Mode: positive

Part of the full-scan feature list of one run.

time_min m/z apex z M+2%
5.74 101.050 6.1e0 - -
5.75 130.006 1.4e1 - -
5.75 201.014 1.2e1 - -
5.76 111.023 9.7e1 - -
5.76 771.226 7.1e1 - -
5.76 159.960 1.5e1 - -
5.79 186.962 8.5e1 - -
5.79 110.020 3.6e1 - -
5.80 112.017 4.3e1 - -
5.80 493.131 2.1e1 - -
5.82 130.030 6.8e0 - -
5.83 130.973 9.1e1 - -
5.83 113.968 4.4e1 - -
5.83 143.959 7.7e0 - -
5.85 141.964 4.8e1 - -
5.88 101.045 1.1e1 - -
5.89 149.955 2.2e1 - -
5.89 139.028 1.8e1 - -
5.90 111.528 9.1e0 - -
5.90 157.037 7.1e0 - -
5.91 114.975 1.0e1 - -
5.92 110.019 4.1e1 - -
5.92 102.043 7.1e0 - -
5.95 111.974 9.3e0 - -
5.96 139.987 1.2e1 - -
5.97 172.001 2.6e1 - -
5.98 1137.265 1.4e1 - -
5.99 100.516 1.6e1 - -
6.00 143.963 1.6e1 - -
6.01 182.982 2.9e1 - -
6.02 111.982 1.3e1 - -
6.03 112.018 3.9e1 - -
6.04 110.022 3.3e1 - -
6.04 172.975 9.9e0 - -
6.06 659.215 3.6e1 - -
6.07 272.191 2.7e1 - -
6.08 169.993 1.4e1 - -
6.09 129.045 6.5e0 - -
6.10 113.967 4.1e1 - -
6.11 102.511 9.1e0 - -
6.13 101.052 6.1e0 - -
6.14 112.019 3.7e1 - -
6.16 158.008 3.4e1 - -
6.16 169.977 1.5e1 - -
6.16 128.950 3.9e1 - -
6.16 172.969 1.1e1 - -
6.21 111.981 8.3e0 - -
6.22 643.134 9.0e0 - -
6.25 159.966 2.4e1 - -
6.25 101.042 9.1e0 - -
6.27 112.022 5.0e1 - -
6.27 139.028 1.7e1 - -
6.29 115.970 1.6e1 - -
6.29 197.163 1.5e1 - -
6.30 186.961 8.0e1 - -
6.30 143.966 1.4e1 - -
6.30 172.974 7.1e0 - -
6.31 111.981 1.0e1 - -
6.34 147.051 7.1e0 - -
6.35 199.993 1.4e1 - -
6.36 128.956 3.6e1 - -
6.36 154.986 2.2e1 - -
6.36 475.107 1.4e1 - -
6.37 457.112 1.3e1 - -
6.38 447.210 6.2e1 - -
6.38 113.022 8.1e0 - -
6.39 154.998 1.9e1 - -
6.39 100.509 1.5e1 - -
6.40 269.171 2.1e1 - -
6.42 547.300 7.2e1 - -
6.42 471.239 3.5e1 - -
6.42 128.947 2.0e1 - -
6.42 145.951 1.2e1 - -
6.43 141.002 8.1e0 - -
6.44 149.966 1.5e1 - -
6.44 502.160 1.2e1 - -
6.45 113.968 4.7e1 - -
6.45 139.986 9.1e0 - -
6.46 139.017 1.5e1 - -
6.47 201.000 1.5e1 - -
6.47 143.047 8.5e0 - -
6.47 102.012 7.7e0 - -
6.48 102.032 1.4e1 - -
6.48 131.977 9.1e0 - -
6.49 149.961 1.9e1 - -
6.49 729.185 1.8e1 - -
6.49 112.522 8.9e0 - -
6.49 186.961 9.2e1 - -
6.50 144.989 8.1e0 - -
6.51 182.989 2.1e1 - -
6.51 153.953 1.0e1 - -
6.54 184.980 1.6e1 - -
6.55 101.044 1.2e1 - -
6.55 102.093 7.1e0 - -
6.55 143.042 9.7e0 - -
6.56 110.022 3.8e1 - -
6.57 112.017 5.6e1 - -
6.57 129.054 1.2e1 - -
6.59 130.017 1.4e1 - -
6.61 151.954 8.4e0 - -
6.61 187.998 4.1e0 - -
6.62 110.019 4.4e1 - -
6.65 141.967 6.7e1 - -
6.65 114.971 1.1e1 - -
6.65 129.052 8.1e0 - -
6.66 102.028 2.1e1 - -
6.66 142.966 1.0e1 - -
6.68 130.009 1.5e1 - -
6.71 111.521 1.8e1 - -
6.71 128.954 5.1e1 - -
6.72 126.980 9.1e0 - -
6.72 113.019 9.1e0 - -
6.73 210.954 7.9e0 - -
6.73 185.984 7.1e0 - -
6.76 129.036 7.1e0 - -
6.77 100.506 1.9e1 - -
6.78 126.972 1.2e1 - -
6.80 111.981 1.1e1 - -
6.81 141.962 5.4e1 - -
6.81 159.962 2.9e1 - -
6.81 156.976 2.8e1 - -
6.81 155.001 2.5e1 - -
6.82 140.002 5.1e0 - -
6.83 172.978 1.5e1 - -
6.83 129.047 1.2e1 - -
6.83 110.527 7.1e0 - -
6.85 791.288 9.1e0 - -
6.85 169.967 8.1e0 - -
6.85 140.999 6.1e0 - -
6.87 113.969 5.4e1 - -
6.88 149.955 1.7e1 - -
6.88 157.025 5.7e0 - -
6.89 158.002 3.8e1 - -
6.91 311.174 1.1e1 - -
6.91 139.979 5.6e0 - -
6.92 119.049 4.1e0 - -
6.93 115.966 1.2e1 - -
6.93 139.987 1.2e1 - -
6.93 102.048 4.1e0 - -
6.94 169.984 2.7e1 - -
6.96 275.880 6.1e0 - -
6.97 111.532 1.1e1 - -
6.98 391.315 5.1e0 - -
6.98 234.913 4.5e0 - -
6.99 112.520 7.1e0 - -
7.00 202.947 6.1e0 - -
7.00 142.955 4.1e0 - -
7.01 102.094 1.1e1 - -
7.02 182.987 2.7e1 - -
7.02 100.006 8.3e0 - -
7.03 143.955 1.4e1 - -
7.03 126.987 8.3e0 - -
7.03 1461.540 7.1e0 - -
7.04 156.959 1.2e1 - -
7.05 131.978 5.1e0 - -
7.07 110.023 4.1e1 - -
7.09 111.529 1.5e1 - -
7.09 115.970 1.2e1 - -
7.09 156.985 1.1e1 - -
7.09 169.975 2.1e1 - -
7.11 182.997 2.2e1 - -
7.11 100.509 1.7e1 - -
7.11 101.048 1.0e1 - -
7.13 172.984 1.7e1 - -
7.13 130.009 1.5e1 - -
7.13 144.970 6.1e0 - -
7.14 151.951 7.6e0 - -
7.15 186.962 9.6e1 - -
7.15 236.948 1.8e1 - -
7.15 201.015 1.6e1 - -
7.16 100.024 7.1e0 - -
7.16 110.522 7.1e0 - -
7.16 125.980 4.1e0 - -
7.17 163.043 1.5e1 - -
7.17 112.963 1.0e1 - -
7.18 141.964 5.9e1 - -
7.18 143.961 1.8e1 - -
7.19 112.521 1.7e1 - -
7.20 165.987 1.1e1 - -
7.21 182.986 3.7e1 - -
7.21 111.985 1.7e1 - -
7.22 131.981 6.1e0 - -
7.24 112.019 5.6e1 - -
7.24 115.969 1.3e1 - -
7.24 139.025 1.2e1 - -
7.25 156.975 2.5e1 - -
7.25 100.516 1.8e1 - -
7.26 149.955 1.8e1 - -
7.27 616.282 9.6e0 - -
7.27 187.954 6.2e0 - -
7.27 110.516 5.1e0 - -
7.28 128.969 2.9e1 - -
7.28 100.013 6.1e0 - -
7.29 101.051 7.0e0 - -
7.30 102.034 1.2e1 - -
7.31 158.004 3.0e1 - -
7.31 112.973 1.0e1 - -
7.32 110.021 4.3e1 - -
7.32 147.967 1.1e1 - -
7.34 111.526 2.2e1 - -
7.36 148.980 7.4e0 - -
7.37 101.070 8.1e0 - -
7.37 113.968 4.5e1 - -
7.38 238.938 5.3e0 - -
7.39 102.506 5.1e0 - -
7.40 236.947 2.6e1 - -
7.40 156.983 2.1e1 - -
7.40 112.517 1.2e1 - -
7.41 102.019 1.0e1 - -
7.41 142.955 8.1e0 - -
7.42 169.980 1.5e1 - -
7.42 111.985 1.3e1 - -
7.42 117.931 6.1e0 - -
7.44 100.509 2.2e1 - -
7.44 208.936 5.1e0 - -
7.44 129.047 4.6e0 - -
7.45 201.029 1.3e1 - -
7.46 113.021 1.2e1 - -
7.46 115.965 1.1e1 - -
7.47 141.968 5.2e1 - -
7.47 158.006 3.6e1 - -
7.47 111.520 2.0e1 - -
7.48 111.981 1.4e1 - -
7.48 147.957 1.0e1 - -
7.48 144.984 7.1e0 - -
7.48 165.057 3.0e0 - -
7.49 119.054 8.1e0 - -
7.50 159.966 3.0e1 - -
7.51 110.021 4.6e1 - -
7.51 112.970 8.1e0 - -
7.51 1178.345 4.1e0 - -
7.52 100.012 9.9e0 - -
7.53 128.956 4.5e1 - -
7.53 323.080 2.7e1 - -
7.53 130.011 1.8e1 - -
7.53 147.133 1.1e1 - -
7.53 111.959 4.1e0 - -
7.54 143.963 1.9e1 - -
7.54 111.983 1.4e1 - -
7.54 140.961 6.0e0 - -
7.55 169.992 1.6e1 - -
7.55 139.020 1.3e1 - -
7.55 110.513 7.1e0 - -
7.55 147.049 6.1e0 - -
7.56 100.509 2.3e1 - -
7.56 151.958 5.1e0 - -
7.57 102.090 9.1e0 - -
7.57 107.082 5.1e0 - -
7.58 139.975 7.7e0 - -
7.58 160.965 7.5e0 - -
7.59 116.981 8.1e0 - -
7.59 172.005 2.6e1 - -
7.60 149.971 1.7e1 - -
7.60 112.522 1.5e1 - -
7.60 102.095 7.1e0 - -
7.62 114.970 1.3e1 - -
7.62 100.017 7.8e0 - -
7.63 130.969 9.8e1 - -
7.63 172.979 1.7e1 - -
7.63 149.986 7.1e0 - -
7.64 139.991 1.2e1 - -
7.66 128.956 4.7e1 - -
7.67 237.145 6.8e1 - -
7.67 158.009 3.4e1 - -
7.67 198.154 1.4e1 - -
7.68 139.984 1.1e1 - -
7.69 238.069 6.2e1 - -
7.69 112.532 6.1e0 - -
7.69 309.104 4.9e1 - -
7.69 100.507 2.4e1 - -
7.69 154.986 2.1e1 - -
7.70 119.090 1.7e1 - -
7.71 204.971 5.3e0 - -
7.72 241.894 1.9e1 - -
7.72 130.013 1.3e1 - -
7.74 171.996 2.3e1 - -
7.74 172.987 1.3e1 - -
7.76 141.963 5.4e1 - -
7.76 113.018 1.4e1 - -
7.77 172.979 1.4e1 - -
7.78 131.972 7.1e0 - -
7.79 112.018 7.1e1 - -
7.80 110.017 3.7e1 - -
7.80 137.967 4.1e0 - -
7.82 113.016 1.6e1 - -
7.83 140.961 5.8e0 - -
7.84 143.971 1.9e1 - -
7.84 169.985 1.8e1 - -
7.85 176.965 9.1e0 - -
7.86 145.951 2.1e1 - -
7.86 202.963 6.4e0 - -
7.86 128.956 4.7e1 - -
7.86 176.995 7.1e0 - -
7.87 100.514 1.9e1 - -
7.88 154.991 2.5e1 - -
7.88 102.508 7.1e0 - -
7.89 201.010 1.7e1 - -
7.89 173.002 1.2e1 - -
7.89 147.974 9.4e0 - -
7.89 114.972 9.1e0 - -
7.89 115.958 7.1e0 - -
7.90 141.003 1.1e1 - -
7.91 531.280 2.1e1 - -
7.91 142.965 1.0e1 - -
7.92 110.021 4.9e1 - -
7.92 301.255 4.8e1 - -
7.92 223.998 1.1e1 - -
7.93 679.257 3.7e1 - -
7.93 117.950 8.1e0 - -
7.93 101.073 7.1e0 - -
7.94 620.209 1.1e1 - -
7.95 607.313 9.3e1 - -
7.95 128.959 4.7e1 - -
7.95 201.017 1.3e1 - -
7.95 112.969 8.1e0 - -
7.96 638.260 7.3e1 - -
7.96 551.287 2.4e1 - -
7.97 111.517 1.5e1 - -
7.97 550.319 6.1e1 - -
7.98 257.236 2.5e1 - -
8.00 169.986 1.7e1 - -
8.00 112.520 1.2e1 - -
8.02 113.966 5.1e1 - -
8.02 128.949 3.3e1 - -
8.02 171.996 2.8e1 - -
8.02 115.974 1.1e1 - -
8.03 155.007 1.6e1 - -
8.05 153.992 8.9e0 - -
8.05 114.967 8.8e0 - -
8.06 102.509 5.1e0 - -
8.06 284.951 4.1e0 - -
8.07 113.971 4.6e1 - -
8.08 112.960 7.1e0 - -
8.08 275.880 5.1e0 - -
8.08 172.982 2.3e1 - -
8.08 113.017 1.7e1 - -
8.08 144.984 6.1e0 - -
8.08 256.912 5.1e0 - -
8.09 141.962 6.2e1 - -
8.11 126.962 1.1e1 - -
8.17 110.532 4.1e0 - -
8.19 158.009 2.9e1 - -
8.19 102.016 1.2e1 - -
8.20 143.961 3.2e1 - -
8.20 306.898 6.1e0 - -
8.21 113.023 1.2e1 - -
8.22 236.949 1.7e1 - -
8.22 115.975 1.3e1 - -
8.23 111.535 1.1e1 - -
8.23 114.028 4.1e0 - -
8.24 139.993 1.7e1 - -
8.24 176.985 8.1e0 - -
8.24 141.965 7.5e1 - -
8.24 182.987 3.1e1 - -
8.24 241.888 2.4e1 - -
8.24 102.029 1.8e1 - -
8.25 156.960 1.5e1 - -
8.25 112.519 1.3e1 - -
8.26 111.522 2.3e1 - -
8.28 110.021 5.5e1 - -
8.28 229.205 6.3e0 - -
8.30 250.178 2.7e1 - -
8.31 142.968 1.2e1 - -
8.31 173.000 1.1e1 - -
8.31 101.084 9.1e0 - -
8.31 115.969 6.1e0 - -
8.31 101.010 5.1e0 - -
8.32 128.959 4.4e1 - -
8.32 228.197 3.9e1 - -
8.33 112.960 1.1e1 - -
8.33 111.980 1.1e1 - -
8.35 119.053 6.1e0 - -
8.35 147.052 6.1e0 - -
8.35 101.039 5.1e0 - -
8.36 182.983 3.0e1 - -
8.36 173.980 5.1e0 - -
8.37 156.980 2.3e1 - -
8.37 126.978 5.1e0 - -
8.38 184.982 3.2e1 - -
8.38 258.904 1.7e1 - -
8.39 101.070 1.2e1 - -
8.40 565.287 9.1e0 - -
8.41 128.955 4.5e1 - -
8.41 141.968 5.8e1 - -
8.43 111.983 1.3e1 - -
8.43 130.004 1.0e1 - -
8.43 181.128 8.5e0 - -
8.45 115.961 1.0e1 - -
8.45 119.063 8.1e0 - -
8.46 154.995 2.3e1 - -
8.46 111.518 1.7e1 - -
8.49 187.966 8.1e0 - -
8.50 115.965 1.2e1 - -
8.51 160.974 5.1e0 - -
8.52 114.982 6.1e0 - -
8.55 130.971 9.7e1 - -
8.55 110.521 1.0e1 - -
8.56 110.022 5.5e1 - -
8.56 128.958 4.6e1 - -
8.56 101.015 6.2e0 - -
